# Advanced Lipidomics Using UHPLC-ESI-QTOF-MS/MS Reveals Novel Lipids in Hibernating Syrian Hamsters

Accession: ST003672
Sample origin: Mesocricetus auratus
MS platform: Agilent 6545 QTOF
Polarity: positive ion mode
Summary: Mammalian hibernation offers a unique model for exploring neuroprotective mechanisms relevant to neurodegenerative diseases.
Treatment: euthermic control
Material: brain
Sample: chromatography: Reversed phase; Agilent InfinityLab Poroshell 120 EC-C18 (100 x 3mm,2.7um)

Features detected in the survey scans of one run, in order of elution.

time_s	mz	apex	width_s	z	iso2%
181	400.346	7.8e2	18	-	-
182	475.389	1.1e3	7	-	-
182	552.330	9.1e2	6	-	-
182	343.263	7.9e2	21	-	-
183	510.355	5.2e3	4	1	-
183	638.366	1.1e3	6	-	-
183	482.362	8.0e2	5	-	-
183	694.464	7.6e2	5	-	-
184	468.389	6.1e3	15	1	-
184	401.266	4.1e3	5	1	-
184	419.302	2.1e3	5	-	-
184	477.354	1.9e3	6	1	-
184	396.311	1.6e3	5	-	-
184	431.313	1.1e3	6	1	-
184	441.284	8.2e2	5	-	-
184	397.310	8.1e2	8	-	-
185	460.280	3.8e3	4	-	-
185	461.286	3.0e3	57	-	-
185	566.344	2.0e3	5	1	-
185	482.262	1.6e3	5	-	-
185	630.376	1.3e3	5	-	-
185	379.287	1.2e3	8	-	-
185	383.215	8.7e2	7	-	-
185	344.262	8.6e2	8	-	-
185	600.366	7.0e2	8	-	-
186	676.381	2.8e3	6	1	17
186	345.278	2.7e3	9	1	-
186	580.360	2.0e3	5	-	-
186	506.324	1.8e3	13	1	-
186	437.348	1.1e3	6	-	-
186	702.535	1.1e3	212	-	-
186	618.377	8.5e2	9	-	-
186	325.287	8.1e2	10	-	-
186	361.223	7.4e2	136	-	-
187	403.233	2.1e3	167	-	-
187	282.279	1.5e3	10	-	-
187	312.362	1.1e3	28	-	-
187	562.350	1.0e3	6	1	-
187	385.271	7.3e2	9	-	-
188	468.308	2.0e3	5	1	-
188	421.346	1.1e3	8	1	-
188	544.341	7.8e2	9	-	-
188	694.425	6.9e2	4	-	-
189	326.305	5.2e3	7	1	-
189	686.438	1.7e3	6	1	-
189	440.313	1.5e3	5	-	-
189	308.294	1.5e3	6	-	-
189	519.401	9.6e2	5	-	-
189	400.340	8.9e2	15	-	-
189	370.387	7.2e2	33	-	-
189	844.501	7.1e2	7	1	-
190	506.388	1.0e3	168	-	-
191	358.342	3.8e3	5	-	-
191	286.274	3.6e3	5	-	-
191	765.417	1.5e3	4	-	-
191	878.538	1.3e3	24	1	-
191	322.272	1.3e3	5	-	-
191	536.373	8.9e2	6	-	-
191	508.377	7.9e2	5	-	-
192	652.413	7.4e2	33	-	-
193	486.295	6.3e3	5	1	-
193	435.286	2.7e3	5	-	-
193	350.305	2.5e3	7	1	-
193	439.382	1.7e3	260	-	-
193	350.326	1.4e3	101	-	-
193	511.352	1.2e3	5	-	-
193	390.298	8.7e2	6	-	-
193	413.337	7.9e2	27	-	-
193	313.282	7.5e2	4	-	-
194	508.277	3.6e3	5	1	-
194	380.337	2.1e3	143	-	-
194	426.369	1.5e3	8	-	-
194	368.315	1.4e3	7	-	-
194	427.383	6.9e2	5	-	-
195	464.358	6.4e3	289	-	-
195	644.392	1.6e3	5	1	-
195	416.348	1.1e3	9	-	-
195	860.524	1.0e3	10	1	-
195	419.326	8.1e2	7	-	-
196	403.361	1.9e3	123	-	-
196	151.096	1.7e3	105	-	-
196	588.365	1.6e3	5	-	-
196	417.336	1.2e3	8	-	-
196	366.311	8.7e2	6	-	-
197	430.389	6.6e3	82	1	-
197	412.390	4.8e3	8	1	-
197	546.354	1.7e3	5	1	-
197	466.328	1.3e3	4	-	-
197	582.423	1.2e3	4	-	-
197	409.230	1.1e3	5	-	-
197	844.530	1.0e3	13	-	-
197	354.336	9.9e2	8	-	-
197	327.227	8.5e2	5	-	-
197	171.156	7.5e2	23	-	-
197	848.561	7.2e2	18	-	-
197	444.308	7.2e2	22	-	-
197	466.367	7.2e2	61	-	-
198	532.340	1.0e3	6	-	-
198	381.314	9.5e2	4	-	-
198	410.325	8.7e2	12	-	-
198	422.348	7.4e2	5	-	-
199	195.122	3.1e3	385	-	-
199	427.303	1.8e3	6	-	-
199	388.317	1.6e3	78	-	-
199	387.311	1.2e3	6	-	-
199	904.550	7.5e2	9	-	-
199	688.453	7.5e2	9	-	-
200	491.383	5.4e3	5	1	12
200	415.320	2.7e3	6	-	-
200	455.313	2.1e3	5	-	-
200	541.421	9.2e2	11	-	-
200	480.309	8.4e2	6	-	-
200	397.309	7.8e2	7	-	-
200	704.413	7.1e2	6	-	-
202	348.287	2.0e3	6	1	-
202	862.539	1.0e3	29	-	-
202	504.403	9.6e2	5	-	-
202	718.428	9.3e2	11	-	-
202	590.381	8.2e2	11	-	-
202	400.344	8.2e2	21	-	-
202	818.590	7.9e2	15	-	-
203	608.391	4.6e3	6	1	-
203	397.353	2.5e3	6	1	-
203	504.306	2.5e3	5	-	-
203	339.300	1.1e3	5	-	-
203	474.390	1.1e3	4	-	-
203	834.586	1.0e3	18	1	-
203	640.392	8.8e2	5	-	-
203	295.274	7.3e2	4	-	-
203	475.388	7.2e2	24	-	-
204	550.387	3.2e3	5	1	-
204	614.382	1.7e3	6	1	-
204	628.397	1.6e3	4	1	-
204	453.398	1.4e3	120	-	-
204	427.389	1.1e3	59	-	-
205	622.407	4.6e3	6	1	-
205	727.600	3.2e3	4	1	-
205	369.240	1.9e3	4	-	-
205	310.310	1.1e3	6	-	-
205	370.370	1.1e3	4	-	-
205	602.382	9.7e2	7	-	-
205	680.414	8.5e2	12	-	-
205	440.383	6.9e2	23	-	-
206	328.321	4.0e3	6	1	-
206	548.336	2.8e3	5	-	-
206	434.373	2.2e3	5	-	-
206	377.329	1.8e3	80	-	-
206	376.321	1.3e3	7	-	-
206	435.378	1.2e3	20	-	-
206	606.384	1.2e3	7	-	-
206	318.279	8.3e2	8	-	-
206	629.502	8.0e2	112	-	-
207	566.345	4.4e3	5	1	-
207	700.453	1.8e3	4	-	-
207	558.355	1.1e3	5	-	-
207	363.310	9.9e2	73	-	-
207	742.466	8.8e2	4	-	-
207	355.368	8.8e2	28	-	-
207	620.353	7.0e2	6	-	-
208	394.352	3.9e3	207	-	-
208	286.274	3.7e3	5	-	-
208	392.328	3.4e3	7	1	-
208	628.356	2.6e3	5	-	-
208	604.361	2.3e3	6	1	-
208	618.376	2.2e3	5	-	-
208	636.387	1.0e3	7	-	-
208	654.398	9.7e2	6	-	-
208	638.367	9.0e2	5	-	-
208	716.413	8.5e2	12	-	-
209	438.379	5.7e3	290	-	-
209	530.321	5.0e3	5	1	-
209	580.361	3.6e3	6	1	-
209	552.303	2.4e3	5	-	-
209	344.314	1.2e3	6	-	-
209	409.371	9.4e2	107	-	-
209	686.402	8.6e2	4	-	-
209	650.401	7.4e2	7	-	-
210	327.301	1.3e3	7	-	-
210	562.350	1.2e3	6	-	-
210	385.351	8.6e2	8	-	-
210	620.400	6.9e2	5	-	-
212	142.123	6.6e3	386	-	-
212	383.329	1.3e3	9	-	-
212	572.452	1.2e3	131	-	-
212	333.297	1.0e3	9	-	-
212	700.418	9.4e2	7	-	-
212	842.516	7.2e2	11	-	-
212	421.359	7.1e2	60	-	-
213	691.529	6.5e3	5	1	-
213	369.240	5.4e3	7	1	12
213	608.291	3.4e3	5	-	-
213	749.476	3.2e3	5	1	19
213	628.397	2.8e3	6	1	-
213	726.603	2.2e3	6	-	-
213	239.237	2.2e3	5	-	-
213	714.236	2.0e3	5	-	-
213	540.378	2.0e3	4	-	-
213	690.532	1.8e3	4	-	-
213	464.315	1.8e3	7	-	-
213	541.389	1.0e3	8	-	-
213	511.256	8.2e2	4	-	-
213	713.513	8.1e2	4	-	-
213	707.502	8.1e2	5	-	-
213	832.567	7.6e2	17	-	-
214	683.543	4.5e3	6	1	-
214	395.305	2.9e3	9	1	-
214	409.320	2.5e3	12	-	-
214	435.266	2.3e3	29	1	-
214	429.253	2.0e3	5	1	-
214	572.369	1.6e3	4	-	-
214	608.440	1.2e3	4	-	-
214	548.270	1.1e3	4	-	-
214	123.117	7.2e2	13	-	-
215	437.302	1.8e3	5	-	-
215	628.499	1.5e3	187	-	-
215	726.470	1.0e3	5	-	-
215	644.392	1.0e3	10	1	-
215	904.543	7.7e2	11	-	-
216	558.355	1.6e3	4	-	-
216	636.422	1.1e3	6	-	-
216	615.487	1.0e3	297	-	-
217	540.447	3.0e3	155	1	18
217	283.274	2.4e3	4	-	-
217	470.399	2.3e3	8	1	-
217	373.353	1.5e3	4	-	-
217	650.437	9.8e2	11	1	-
217	480.407	8.6e2	5	-	-
218	483.409	1.9e3	283	-	-
218	824.564	7.2e2	37	-	-
219	530.321	4.0e3	5	1	-
219	552.303	2.4e3	5	1	-
219	674.439	2.2e3	6	1	-
220	491.383	2.2e3	11	1	-
220	584.473	2.1e3	127	-	-
220	527.435	1.8e3	229	-	-
220	395.356	1.1e3	122	-	-
220	393.320	7.4e2	4	-	-
220	848.561	6.9e2	15	-	-
221	491.385	3.3e3	7	1	-
221	594.376	2.2e3	4	-	-
221	451.356	7.1e2	8	-	-
221	684.420	7.0e2	18	1	-
222	452.394	4.6e3	126	-	-
222	379.282	3.8e3	5	1	-
222	608.390	1.8e3	10	1	-
222	523.412	8.7e2	11	-	-
222	395.256	6.9e2	4	-	-
223	496.420	3.9e3	117	-	-
223	534.354	1.3e3	6	-	-
223	550.351	1.2e3	5	-	-
223	870.512	8.6e2	66	-	-
224	228.196	3.5e3	5	-	-
224	388.394	3.3e3	100	1	-
224	408.308	1.9e3	5	-	-
224	646.406	1.6e3	7	-	-
224	672.524	1.1e3	106	-	-
224	588.366	8.8e2	4	-	-
224	654.375	7.8e2	4	-	-
225	399.365	1.5e3	4	-	-
225	602.383	7.9e2	7	-	-
225	630.413	7.5e2	6	-	-
225	848.547	7.0e2	14	-	-
226	391.349	1.6e3	122	-	-
226	497.424	1.5e3	77	-	-
226	564.362	1.4e3	7	-	-
226	309.289	9.6e2	5	-	-
226	327.301	7.0e2	7	-	-
227	688.454	4.1e3	7	1	-
227	900.523	7.6e2	25	-	-
227	874.574	7.1e2	11	-	-
228	846.513	1.2e3	31	-	-
230	872.529	1.1e3	25	-	-
230	888.523	1.0e3	54	-	-
230	484.410	6.9e2	15	-	-
231	408.368	3.2e3	120	-	-
231	656.427	1.7e3	4	-	-
231	364.342	1.2e3	66	-	-
231	716.549	7.7e2	117	-	-
231	310.310	7.5e2	7	-	-
232	646.407	5.7e3	5	1	-
232	328.321	3.7e3	6	1	-
232	534.355	1.9e3	6	1	-
232	532.366	1.6e3	5	-	-
232	828.532	1.5e3	13	1	-
232	538.387	1.3e3	4	-	-
232	668.389	8.9e2	4	-	-
232	370.331	7.0e2	7	-	-
233	352.321	1.7e3	6	-	-
233	405.368	1.2e3	79	1	-
234	488.311	5.4e3	5	1	-
234	510.293	2.9e3	5	-	-
234	906.569	1.1e3	21	-	-
235	808.569	2.5e3	14	1	-
235	449.394	8.8e2	76	-	-
236	228.196	3.7e3	5	-	-
236	824.563	2.4e3	5	1	-
236	408.309	2.3e3	5	-	-
236	854.549	1.1e3	39	-	-
236	244.190	1.1e3	4	-	-
236	888.557	9.3e2	20	1	-
236	226.182	8.6e2	11	-	-
237	369.384	4.6e3	52	1	-
237	367.281	3.5e3	6	-	-
237	211.144	8.2e2	46	-	-
237	496.340	8.0e2	4	-	-
237	383.256	7.7e2	5	-	-
237	345.299	7.4e2	4	-	-
238	793.577	1.3e3	8	-	-
238	668.428	1.1e3	5	-	-
238	876.589	7.8e2	12	-	-
239	872.558	1.8e3	20	1	-
239	411.246	1.5e3	4	-	-
239	814.556	1.3e3	8	1	-
239	492.345	1.1e3	4	-	-
239	388.340	8.5e2	10	-	-
239	615.477	7.5e2	10	-	-
239	559.429	7.2e2	41	-	-
240	830.551	2.8e3	8	1	-
240	443.305	2.3e3	7	1	-
240	457.323	1.8e3	10	1	-
240	601.439	1.4e3	5	1	-
240	415.273	9.0e2	7	-	-
240	143.125	8.3e2	383	-	-
240	399.358	8.0e2	12	-	-
240	592.395	6.9e2	9	-	-
241	328.321	5.7e3	5	1	-
241	846.545	2.3e3	15	1	-
241	387.373	1.4e3	4	-	-
241	616.397	1.4e3	5	-	-
241	114.110	8.3e2	76	-	-
242	386.377	1.8e3	6	-	-
242	812.507	1.1e3	41	-	-
242	297.290	1.0e3	4	-	-
242	554.427	6.9e2	8	-	-
243	314.305	2.4e3	4	-	-
243	399.366	1.9e3	4	-	-
243	830.518	1.6e3	33	1	-
243	812.539	1.1e3	13	-	-
243	463.316	1.0e3	102	-	-
243	852.501	6.9e2	58	-	-
244	528.436	8.1e2	20	-	-
244	400.377	7.3e2	70	-	-
245	672.423	1.8e3	4	-	-
245	172.115	1.2e3	124	-	-
245	794.497	7.1e2	56	-	-
245	681.495	6.9e2	46	-	-
246	456.405	3.2e3	6	1	-
246	450.379	1.3e3	7	-	-
246	890.571	1.0e3	23	1	-
246	857.565	8.6e2	10	-	-
247	455.335	3.7e3	5	1	-
247	864.523	1.6e3	21	1	-
247	415.342	1.5e3	5	-	-
247	491.406	7.4e2	6	-	-
248	354.336	1.4e3	4	-	-
248	412.389	9.9e2	8	-	-
248	637.471	7.5e2	39	2	-
249	630.413	1.6e3	7	1	-
249	848.529	1.4e3	35	1	-
249	510.355	1.4e3	5	-	-
249	659.481	6.9e2	29	-	-
250	363.288	3.1e3	4	-	-
250	385.379	2.9e3	61	-	-
250	728.485	1.5e3	5	-	-
250	870.549	1.2e3	20	1	-
250	846.512	1.2e3	10	-	-
250	579.435	1.0e3	13	-	-
251	615.457	1.0e3	28	-	-
251	371.163	9.2e2	165	-	-
252	739.605	5.0e3	4	-	-
252	359.316	3.3e3	5	-	-
252	242.284	9.5e2	91	-	-
252	565.420	8.7e2	11	-	-
252	828.519	8.6e2	9	-	-
252	459.343	7.8e2	9	-	-
253	397.271	3.5e3	5	-	-
253	536.371	3.3e3	5	-	-
253	558.353	9.8e2	5	-	-
253	521.393	7.7e2	26	-	-
253	616.464	7.0e2	170	-	-
254	382.440	5.6e3	41	1	-
254	552.402	3.1e3	5	1	-
254	365.303	2.3e3	5	-	-
254	519.379	9.8e2	32	-	-
255	340.393	3.3e3	70	1	-
255	686.439	2.1e3	4	1	-
255	525.426	1.9e3	6	-	-
255	847.553	9.1e2	16	-	-
255	400.345	8.4e2	31	-	-
255	327.381	7.9e2	245	-	-
256	571.430	1.1e3	28	-	-
256	797.514	8.2e2	34	-	-
256	762.508	7.5e2	21	-	-
256	524.451	7.4e2	42	-	-
256	804.511	7.0e2	6	-	-
257	836.506	9.5e2	48	-	-
257	196.181	8.3e2	80	-	-
257	696.432	7.8e2	19	-	-
258	600.471	1.9e3	214	-	-
258	838.523	1.8e3	37	-	-
